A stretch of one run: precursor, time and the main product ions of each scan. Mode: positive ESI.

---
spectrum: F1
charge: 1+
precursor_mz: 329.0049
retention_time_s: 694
mass_to_charge: [91.067,115.089,148.947,123.078,98.963,84.988,295.190,190.090,81.043,73.982,253.106,223.032,84.059,56.969,277.050,68.941,175.123,249.276,271.014,95.053,66.889,100.012,72.025,176.220,258.009,230.173,172.006,184.176]
rel: [10000,9326,6963,6772,5449,4124,2600,2448,2335,1644,1602,1494,1466,1447,1420,1400,1324,1250,1245,1190,1162,1093,1090,1079,1036,1024,992,987]

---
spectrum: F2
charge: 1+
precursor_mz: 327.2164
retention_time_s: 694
mass_to_charge: [99.033,232.991,153.087,174.959,309.263,215.042,251.131,95.084,57.008,123.073,169.045,151.972,267.116,225.222,171.146,228.101,69.081,136.985,71.057,165.192,271.120,111.011,291.346,97.078,83.090,149.086,159.003,88.978]
rel: [10000,2262,1838,1377,809,770,744,699,652,652,481,456,441,412,380,373,348,337,327,309,307,305,276,269,266,246,246,246]

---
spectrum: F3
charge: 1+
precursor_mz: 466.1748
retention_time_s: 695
mass_to_charge: [394.092,393.178,450.185,337.981,123.067,337.052,284.711,411.113,449.226,394.679,361.219,407.017,255.039,351.156,84.119,83.058,284.069,121.037,216.240,433.930,153.962,421.248,125.044,431.054,271.099,72.985,179.107,391.195]
rel: [10000,3601,1536,1216,1165,816,781,706,692,464,427,394,293,282,279,278,250,243,241,236,234,229,228,223,217,212,206,205]

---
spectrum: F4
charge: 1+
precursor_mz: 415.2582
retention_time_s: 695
mass_to_charge: [118.949,135.132,133.150,129.107,147.011]
rel: [10000,4604,2710,423,216]

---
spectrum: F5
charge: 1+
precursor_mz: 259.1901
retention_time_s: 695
mass_to_charge: [133.007,129.015,111.022,56.937,101.040,199.172,160.903,54.959,105.115,158.937,149.087,216.941,121.083,203.068,94.920,223.262,167.107,185.008,231.073,99.121,215.076,213.055,189.090,156.872,69.017,146.971,142.105,123.052]
rel: [10000,6824,6551,5000,4849,4695,4627,4071,3903,3751,3387,3327,2973,2908,2893,2882,2634,2534,2514,2420,2353,2330,2261,2215,2099,2092,2061,1906]

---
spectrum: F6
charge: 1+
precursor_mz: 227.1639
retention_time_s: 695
mass_to_charge: [54.941,82.975,73.052,209.178,56.977,94.988,123.091,81.105,69.019,121.065,84.940,107.034,97.088,149.040,111.028,93.048,199.075]
rel: [10000,5190,2179,666,514,400,377,372,357,347,301,291,265,251,228,210,204]

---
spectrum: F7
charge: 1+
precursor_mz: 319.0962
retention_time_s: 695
mass_to_charge: [120.984,301.227,98.931,225.063,105.040,241.013,109.063,148.974,81.083,165.154,145.079,123.071,147.035,291.210,209.083,202.067,74.892,282.950,203.072,244.894,275.752,189.222,91.068,283.979,68.941,93.047,169.040,124.958]
rel: [10000,7707,6804,6181,2774,2277,1681,1640,1342,1233,1199,1161,1110,1058,1047,1041,1011,969,866,818,755,749,736,717,700,685,620,619]

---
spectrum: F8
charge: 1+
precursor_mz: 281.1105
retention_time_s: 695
mass_to_charge: [135.048,107.084,68.975,56.941,83.054,61.005,84.994,111.053,91.056,119.123,129.040,81.068,54.948,99.019,73.011,146.946,87.064,71.006,105.086]
rel: [10000,6050,3708,1918,1587,1554,1532,1173,1083,901,651,589,589,377,359,336,292,234,202]

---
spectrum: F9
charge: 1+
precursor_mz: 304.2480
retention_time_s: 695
mass_to_charge: [111.118,113.047,69.056,98.985,73.049,199.117,215.041,212.190,70.996,286.096,143.032,81.026,287.209,95.081,84.113,202.109,54.939,149.007,225.136,260.225,258.003,117.057,66.953,228.986,185.055,97.128,261.890,57.038]
rel: [10000,5864,4463,1622,1068,850,821,820,773,771,749,728,604,543,501,488,479,449,435,419,415,412,409,383,380,343,341,321]

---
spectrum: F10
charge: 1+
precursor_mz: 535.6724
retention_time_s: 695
mass_to_charge: [202.096,123.164,285.252,465.148,216.217,215.839,412.675,122.013,485.224,284.748,413.650,451.056,159.155,104.021,326.018,427.313,142.951,80.985,285.939,284.210,383.237,334.748,391.930,428.395,367.229,426.220,245.257,392.824]
rel: [10000,9346,7505,5776,5688,4236,4233,4197,4065,3792,3730,3679,3660,3577,3074,2937,2776,2744,2441,2301,2095,2029,1858,1746,1726,1720,1718,1718]

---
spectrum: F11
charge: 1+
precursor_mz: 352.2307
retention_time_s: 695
mass_to_charge: [99.118,202.117,212.156,101.026,143.077,54.927,334.162,173.086,145.072,56.980,102.026,133.146,59.066,282.192,229.116,216.080,159.065,57.976,220.028,292.309,335.261,123.944,89.002,171.123,184.236,85.014,312.732,128.957]
rel: [10000,1317,1174,597,560,526,506,487,450,428,389,367,345,331,327,323,318,292,277,277,272,236,236,231,226,224,223,217]

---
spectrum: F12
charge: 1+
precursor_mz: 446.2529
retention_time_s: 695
mass_to_charge: [133.080,297.168,133.994,279.140,135.057,119.088,151.115,120.114,148.965,129.009,361.990,68.900,123.111,110.928,81.021,99.092,85.098,146.925,430.165]
rel: [10000,3726,1420,1108,1099,759,631,540,521,474,359,330,324,321,300,290,270,241,222]

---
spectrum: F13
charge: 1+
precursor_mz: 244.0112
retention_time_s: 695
mass_to_charge: [115.092,68.999,161.979,217.904,110.957,54.935,114.003,109.115,97.108,83.100,73.035,189.901,99.004,84.019,81.116,145.020,145.952,229.033,188.998,205.129,133.059,216.042,123.059,119.066,131.997,102.001,204.126,147.044]
rel: [10000,5054,3643,2430,2314,1534,1532,1508,1420,1329,1283,1236,938,893,844,762,740,684,651,620,576,550,535,533,519,517,486,478]

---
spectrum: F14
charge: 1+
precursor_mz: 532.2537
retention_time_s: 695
mass_to_charge: [239.102,119.109,221.075,224.996,149.093,120.028,166.944,118.113,299.204,298.887,73.083,295.100,135.049,284.725,226.878,355.055,369.178,90.946,281.117,271.014,123.083,133.043,211.035,193.083,322.960,111.031,514.966,515.424]
rel: [10000,9028,5991,5742,3481,3213,3196,2979,2820,2084,1981,1938,1522,1412,1207,1176,1008,915,850,826,810,700,663,643,626,617,584,576]

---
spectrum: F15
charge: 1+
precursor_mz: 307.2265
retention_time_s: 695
mass_to_charge: [121.009,59.003,212.939,56.976,289.072,163.102,123.037,111.101,172.969,109.141,81.005,83.047,188.991,229.143,149.007,125.031,95.080,150.922,84.933,247.244,177.172,105.035,243.277,97.095,271.222,136.970,135.042,205.151]
rel: [10000,7657,3689,3358,1930,1868,1767,1678,1636,1573,1553,1541,1346,1253,1201,1171,1107,1082,1080,1073,1045,1043,1033,1002,997,995,949,925]

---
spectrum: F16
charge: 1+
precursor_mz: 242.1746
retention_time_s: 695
mass_to_charge: [88.035,56.996,158.019,85.991,215.977,109.044,54.945,114.047,125.969,224.013,99.000,200.189,159.915,176.039,69.028,197.927,130.099,206.921,96.960,169.123,95.038,81.101,206.112,143.116,123.105,153.923,195.766,219.108]
rel: [10000,9633,7720,4991,4960,3929,3481,3443,3340,2997,2881,2650,2614,2585,2469,2195,2183,2170,2123,2051,1983,1953,1941,1923,1809,1799,1783,1776]

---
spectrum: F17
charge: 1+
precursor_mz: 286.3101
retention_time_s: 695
mass_to_charge: [201.065,135.041,143.018,84.065,69.080,172.983,171.022]
rel: [10000,1600,323,309,288,288,270]

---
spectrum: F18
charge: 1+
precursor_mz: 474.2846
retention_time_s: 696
mass_to_charge: [119.013,59.967,135.051,415.263,59.011,216.065,133.031,281.095,260.066,123.059,81.029,68.986]
rel: [10000,7300,2131,1031,667,597,577,380,284,248,245,207]

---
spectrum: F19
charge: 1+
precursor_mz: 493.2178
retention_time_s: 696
mass_to_charge: [119.112,135.153,129.104,133.034,146.969,68.950,117.995,430.236,134.015,120.158,279.174,123.025,81.026,111.005,180.067,150.076,433.187,284.698,90.977,99.078,195.862,202.046,281.141,342.204,184.096,291.306,184.976,105.041]
rel: [10000,2144,2017,1742,1741,1703,1155,1079,1017,701,635,605,556,555,551,503,486,467,459,423,409,396,351,348,342,342,341,334]

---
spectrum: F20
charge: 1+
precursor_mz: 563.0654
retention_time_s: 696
mass_to_charge: [149.077,148.165,545.348,478.224,234.830,485.140,81.038,102.108,89.866,418.923,371.115,120.988,220.921,471.461,119.037,359.053,294.950,191.099,115.012,255.107,129.043,412.908,336.907,504.338,527.254,505.333,460.403,342.943]
rel: [10000,6569,6456,4627,4473,4241,3566,3522,3517,3401,3001,2855,2726,2590,2542,2524,2419,2415,2405,2366,2324,2299,2246,2241,2226,2216,2196,2168]

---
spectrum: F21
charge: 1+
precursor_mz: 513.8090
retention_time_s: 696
mass_to_charge: [100.109,123.152,216.096,468.078,406.709,246.105,285.307,284.981,102.061,202.152,485.285,119.093,306.774,384.672,360.022,303.898,262.137,438.826,184.112,327.986,443.535,158.905,388.925,476.775,437.089,292.880,391.953,465.780]
rel: [10000,8566,7992,7877,6618,6370,5351,5266,5054,4803,4068,3654,3627,3512,3161,2763,2403,2350,2309,2273,2157,2104,1913,1872,1848,1771,1682,1670]

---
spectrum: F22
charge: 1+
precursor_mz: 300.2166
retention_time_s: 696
mass_to_charge: [86.105,282.049,123.102,56.984,193.129,102.105,201.990,158.935,216.099,143.138,81.020,112.042,109.133,69.025,115.018,250.225,57.978,121.045,99.098,282.954,165.032,111.141,145.093,265.061,151.062,100.002,117.011,257.795]
rel: [10000,5910,5898,2730,2574,2433,2147,2007,1919,1879,1856,1261,1250,1248,1017,990,876,789,761,742,662,653,652,620,562,541,527,484]

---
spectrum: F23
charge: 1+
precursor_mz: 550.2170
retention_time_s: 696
mass_to_charge: [241.017,238.957,240.045,223.033,221.980,300.030,225.064,221.097,372.053,227.117,297.132,226.173,371.267,300.866,167.041,298.220,228.037,224.091,242.086,298.891,169.049,149.015,296.211,149.948,356.887,73.042,535.229,301.777]
rel: [10000,8774,7832,7646,7476,5732,5186,5176,5156,4373,4204,3855,3748,3528,3064,3008,2996,2561,2474,2473,2468,2417,2208,2129,2124,1990,1908,1766]

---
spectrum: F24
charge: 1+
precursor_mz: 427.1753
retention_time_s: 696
mass_to_charge: [203.091,139.123,185.106,71.042,121.111,56.949,133.078,80.993,97.085,149.007,157.084,69.050,167.134]
rel: [10000,3091,2627,1445,1149,928,660,334,328,279,216,214,202]

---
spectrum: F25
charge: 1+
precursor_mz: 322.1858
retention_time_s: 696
mass_to_charge: [98.927,305.182,121.064,122.932,137.016,57.007,109.124,151.139,212.921,133.047,276.968,205.103,70.971,95.073,191.134,245.074,211.080,287.189,228.964,263.007,163.072,250.967,129.160,59.000,193.036,83.060,231.104,172.948]
rel: [10000,7603,6035,5215,5156,4746,4160,4146,4092,3782,3628,3467,3274,3169,3091,2981,2932,2866,2705,2705,2698,2583,2546,2417,2288,2272,2152,2122]

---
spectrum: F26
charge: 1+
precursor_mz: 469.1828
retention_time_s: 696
mass_to_charge: [184.128,370.304,142.082,123.138,83.921,424.221,155.997,133.158,452.162,202.038,320.166,243.153,167.154,251.001,399.305,407.893,453.231,101.978,94.864,346.120,185.040,81.077,410.158,271.261,86.008,273.308,341.294,329.365]
rel: [10000,2683,1163,1041,920,867,793,767,757,734,650,635,628,598,585,568,524,465,426,405,403,401,397,363,345,343,341,327]

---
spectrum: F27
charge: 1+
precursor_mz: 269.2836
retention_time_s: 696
mass_to_charge: [99.107,54.908,56.969,69.028,81.108,71.055,83.074,111.135,165.077,109.101,120.955,85.030,123.162,125.145,95.028,149.190,97.060,223.172]
rel: [10000,2952,748,643,594,483,359,358,351,342,336,321,309,284,272,240,225,210]

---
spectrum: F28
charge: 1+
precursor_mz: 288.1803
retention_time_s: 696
mass_to_charge: [159.008,215.143,57.041,102.122,203.031,72.921,271.093,86.030,202.095,270.146,84.974,71.084,168.962,74.056,99.042,197.096,227.995,100.032,135.098,141.011,83.939,161.918,111.009,120.011,112.012,81.109,161.126,210.152]
rel: [10000,9317,3297,2554,1298,1065,1036,904,771,760,570,563,555,553,548,495,478,475,449,436,377,375,355,344,329,315,301,291]

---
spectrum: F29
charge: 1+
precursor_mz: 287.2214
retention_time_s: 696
mass_to_charge: [202.093,201.082,98.992,135.022,69.016,136.019,111.064,85.101,269.300,112.030,81.060,171.088,97.011,56.959,113.009,268.946,145.095,175.006,227.089,122.987,125.129,172.103,173.923,161.041,163.033,117.122,83.033,54.904]
rel: [10000,4590,2559,1172,1169,1025,1002,642,616,600,533,479,468,468,461,435,427,413,402,401,400,395,382,363,362,359,355,350]

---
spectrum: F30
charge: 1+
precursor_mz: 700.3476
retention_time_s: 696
mass_to_charge: [286.193,239.002,225.045,221.091,295.074,299.019,240.967,201.080,167.001,301.024,226.963,297.107,225.971,369.150,370.913,299.914,148.948,240.061,438.113,222.982,295.921,123.126,285.316,370.129,168.119,500.171,357.148,296.346]
rel: [10000,5859,4214,4167,3577,2820,2603,2476,2256,2216,2153,2047,2030,1849,1710,1586,1571,1382,1088,1034,1011,884,842,754,638,626,617,586]

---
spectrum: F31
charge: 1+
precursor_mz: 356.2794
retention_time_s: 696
mass_to_charge: [73.017,287.137,91.087,143.047,216.199,85.026,286.786,56.986,339.306,80.978,98.955,184.092,161.192,322.263,109.056,250.310,270.857,321.333,215.099,107.004,286.244,149.042,325.064,135.114,165.025,68.945,284.979,97.119]
rel: [10000,8525,7378,4875,4836,4075,3916,3533,3320,3215,2754,2546,2238,2178,2063,2042,2025,1987,1970,1848,1796,1785,1667,1616,1581,1580,1542,1387]

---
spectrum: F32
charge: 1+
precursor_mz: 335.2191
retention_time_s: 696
mass_to_charge: [149.004,121.039,241.071,85.113,317.118,202.094,202.997,123.120,102.033,135.156,84.100,289.114,56.993,88.977,81.027,293.098,145.027,143.090,164.946,219.130,71.079,109.061,261.004,174.963,184.140,195.083,307.155,133.174]
rel: [10000,7406,4899,3933,3176,2894,2337,2054,1715,1551,1490,1388,1333,1144,1053,988,948,920,883,882,880,880,866,804,798,765,741,732]

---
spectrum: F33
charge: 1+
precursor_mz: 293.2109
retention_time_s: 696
mass_to_charge: [101.021,123.107,148.954,102.039,56.963,202.130,275.042,81.039,233.026,59.013,145.046,109.147,69.006,121.063,143.123,95.087,177.221,99.021,219.262,197.029,165.012,237.190,119.024,247.065,70.974,204.880,265.067,147.053]
rel: [10000,5396,2424,2111,1982,1864,1603,1552,1368,1342,1241,1155,1143,1137,844,832,825,822,821,801,711,710,688,646,645,614,608,591]

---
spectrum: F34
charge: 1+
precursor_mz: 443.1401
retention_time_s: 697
mass_to_charge: [203.001,185.107,139.142,71.003,57.010,121.100,239.104,240.033,315.210,149.050,221.102]
rel: [10000,2460,1159,953,744,569,423,360,230,210,206]

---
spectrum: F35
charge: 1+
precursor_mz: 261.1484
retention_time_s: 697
mass_to_charge: [133.010,243.152,159.139,121.037,81.000,149.070,159.913,163.027,57.069,199.117,54.904,216.070,201.010,173.073,95.026,219.089,135.170,203.154,122.967,69.003,169.936,154.909,215.066,104.919,156.931,137.043,164.923,218.758]
rel: [10000,9289,7660,7185,6805,6749,6514,6214,6062,5978,5895,5527,5499,5343,5068,4577,4433,4149,4129,3954,3433,3421,3399,3307,3295,3215,3101,3061]

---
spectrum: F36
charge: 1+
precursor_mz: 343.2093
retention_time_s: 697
mass_to_charge: [163.065,85.052,72.987,105.064,123.166,91.019,56.987,325.092,202.114,220.117,86.052,60.035,115.026,93.043,100.929,95.052,179.103,177.104,125.024,80.995,326.879,71.028,269.144,120.965,133.099,83.040,227.021,142.986]
rel: [10000,7316,6925,6172,4772,4651,3834,3705,3067,2973,2682,2463,2309,2109,2105,2068,1925,1786,1709,1690,1674,1565,1415,1404,1401,1358,1352,1267]

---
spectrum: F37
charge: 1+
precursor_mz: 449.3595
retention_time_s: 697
mass_to_charge: [449.363,393.108,337.055,133.056,134.036,119.161,83.042,135.027,298.113,153.004,414.025,56.984,151.091,297.104,431.197]
rel: [10000,2795,2047,578,322,310,126,120,104,93,86,82,80,76,57]

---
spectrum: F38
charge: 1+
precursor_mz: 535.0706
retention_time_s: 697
mass_to_charge: [61.955,239.120,518.127,221.124,226.940,225.114,240.928,517.302,476.940,475.419,167.084,439.941,223.081,166.159,417.087,271.037,475.033,372.848,325.807,503.057,102.053,371.122,148.931,177.095,222.124,499.992,370.127,297.011]
rel: [10000,2406,2332,1158,974,812,677,675,559,547,539,528,525,420,393,392,367,363,356,343,341,338,330,329,314,314,301,278]

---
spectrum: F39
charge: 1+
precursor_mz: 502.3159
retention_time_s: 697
mass_to_charge: [119.065,89.071,120.151,299.146,135.114,120.991,467.288,415.220,416.210,281.030,136.090,359.045,133.027,409.212,344.764,70.025,123.110,167.032,148.903,147.023,285.005,485.190,195.023,216.002,379.340,100.010,165.035,467.720]
rel: [10000,9375,4104,2522,2139,1390,1362,1254,1166,1020,809,758,699,696,659,655,611,588,475,462,449,391,375,342,285,284,281,280]

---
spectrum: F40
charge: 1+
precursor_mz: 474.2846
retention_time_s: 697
mass_to_charge: [119.092,59.981,120.121,135.096,416.268,133.049,61.002,439.138,135.908,148.867,100.138,189.236,202.049,128.924,284.296,458.265,235.133,107.044,457.163]
rel: [10000,3999,1545,1078,798,768,464,456,424,376,341,296,283,270,258,237,222,216,204]

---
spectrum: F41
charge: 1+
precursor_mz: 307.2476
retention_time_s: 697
mass_to_charge: [121.027,58.978,213.018,56.974,149.011,289.067,95.084,105.104,247.018,189.204,133.113,69.049,229.131,233.115,271.114,135.051,201.170,163.109,84.996,158.999,147.041,123.130,81.092,223.233,82.936,144.955,265.233,99.122]
rel: [10000,7987,4633,3246,3069,3041,2015,1985,1972,1770,1757,1648,1525,1516,1504,1484,1458,1417,1402,1313,1265,1260,1240,1223,1206,1190,1179,1147]

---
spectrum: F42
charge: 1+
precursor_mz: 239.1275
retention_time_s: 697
mass_to_charge: [221.113,91.055,57.035,105.016,123.134,89.092,193.134,95.130,165.082,81.013,73.016,109.131,68.996,83.075,137.004,120.994,54.992,207.031,97.073,149.042,133.027,163.143,85.112,118.971,150.996,179.152,70.996,58.924]
rel: [10000,5207,4046,3425,2929,2563,2552,2371,2199,2166,2059,1780,1757,1739,1613,1571,1394,1386,1360,1340,1312,1258,1207,1081,1053,1035,1030,1025]

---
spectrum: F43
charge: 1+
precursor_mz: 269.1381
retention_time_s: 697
mass_to_charge: [99.027,100.106,57.017,54.963,158.036,138.135,71.018,81.055,95.086,68.984,252.217,214.175,82.975,225.065,182.103,224.204,253.251,196.044,228.025,172.124,122.110,69.963,135.025,57.914,165.829,112.024,97.085,193.157]
rel: [10000,5195,4434,3386,3352,1876,1569,1432,1122,1102,1061,925,845,839,791,767,734,729,674,648,598,598,586,577,543,503,485,478]

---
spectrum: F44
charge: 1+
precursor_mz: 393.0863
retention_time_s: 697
mass_to_charge: [337.047,83.008,375.196,56.923,150.878,148.954,149.958,163.089,99.053,337.661,357.341,239.083,356.982,124.142,333.236,175.062,376.339,120.966,331.262]
rel: [10000,1932,931,908,724,526,461,349,334,323,308,303,283,272,266,247,233,228,217]

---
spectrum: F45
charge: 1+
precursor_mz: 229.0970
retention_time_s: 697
mass_to_charge: [100.034,108.104,69.021,115.096,95.111,54.939,114.081,83.066,109.116,67.027,150.940,80.981,56.963,88.084,211.090,96.054,105.079,101.018,72.991,133.056,71.062,201.191,122.897,169.020,97.071,141.981,144.966,69.989]
rel: [10000,2681,1970,1562,1526,1361,1118,1008,869,743,740,644,619,585,549,494,461,446,424,419,399,395,386,374,372,370,357,345]

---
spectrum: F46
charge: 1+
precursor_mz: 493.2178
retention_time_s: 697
mass_to_charge: [79.908,119.061,135.005,123.108,284.809,202.124,102.090,119.961,197.015,445.847,69.029,184.161,147.027,99.013,228.037,163.051,284.075,485.296,129.086,431.214,181.006,251.152,135.938,407.702,195.964,334.691,460.794,133.096]
rel: [10000,6045,2040,1487,1281,1102,1060,958,953,797,781,769,768,613,578,525,524,523,498,481,463,435,435,424,420,409,405,381]

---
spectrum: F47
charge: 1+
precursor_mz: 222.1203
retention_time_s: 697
mass_to_charge: [91.072,73.056,91.979,74.031,204.147,56.955,180.128,96.055,161.992,95.016,165.973,138.008,87.038,164.938,137.145,194.141,176.217,208.100,105.129,74.949,78.961,92.945,108.114,164.081,135.043,119.091,149.976,142.947]
rel: [10000,8892,5073,4812,1699,1547,1500,1272,1218,992,914,840,770,662,644,631,548,497,474,467,459,409,370,338,330,326,292,274]

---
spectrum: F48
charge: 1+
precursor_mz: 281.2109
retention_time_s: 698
mass_to_charge: [135.068,107.125,69.021,85.050,56.973,83.077,60.995,111.047,91.058,119.129,129.045,81.038,54.958,72.965,147.083,99.091,71.078,87.046,109.111]
rel: [10000,6362,4011,1719,1677,1447,1434,1204,1100,948,781,646,540,399,398,391,329,244,215]

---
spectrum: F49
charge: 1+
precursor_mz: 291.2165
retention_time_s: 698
mass_to_charge: [120.934,197.114,273.230,109.128,56.932,123.065,99.036,163.002,243.254,104.928,69.062,58.902,81.066,119.138,175.101,164.920,217.099,135.021,137.057,170.988,151.090,158.945,177.155,110.949,263.098,95.096,189.065,83.019]
rel: [10000,5073,3662,2546,2444,1840,1641,1442,1390,1360,1357,1278,1249,1213,1076,1074,1073,1042,973,958,952,935,932,921,920,917,909,867]

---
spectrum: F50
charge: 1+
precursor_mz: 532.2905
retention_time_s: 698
mass_to_charge: [119.027,118.130,202.021,123.118,216.151,116.062,146.970,284.180,285.228,415.169,110.973,515.101,527.007,485.228,134.952,84.029,486.127,405.085,412.680,217.229,334.730,102.116,74.042,246.984]
rel: [10000,6567,994,726,575,542,538,529,439,404,332,318,316,279,273,272,271,270,250,243,238,238,210,203]

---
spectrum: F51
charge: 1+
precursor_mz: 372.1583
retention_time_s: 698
mass_to_charge: [285.954,129.072,72.997,356.071,372.154,91.015,111.090,146.979,101.051,284.946,129.997,176.019,92.032,71.065,148.164,74.020,56.895,168.049,167.004,149.989,102.070,216.096,123.027,302.021,300.083,150.932,169.047,148.933]
rel: [10000,8721,7686,6924,6641,6523,5674,4568,4434,4238,2849,2695,2498,2163,1987,1737,1627,1427,1416,1302,1289,1276,1272,1268,1080,1053,968,908]

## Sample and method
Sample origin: Homo sapiens
Acquired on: Orbitrap Eclipse
This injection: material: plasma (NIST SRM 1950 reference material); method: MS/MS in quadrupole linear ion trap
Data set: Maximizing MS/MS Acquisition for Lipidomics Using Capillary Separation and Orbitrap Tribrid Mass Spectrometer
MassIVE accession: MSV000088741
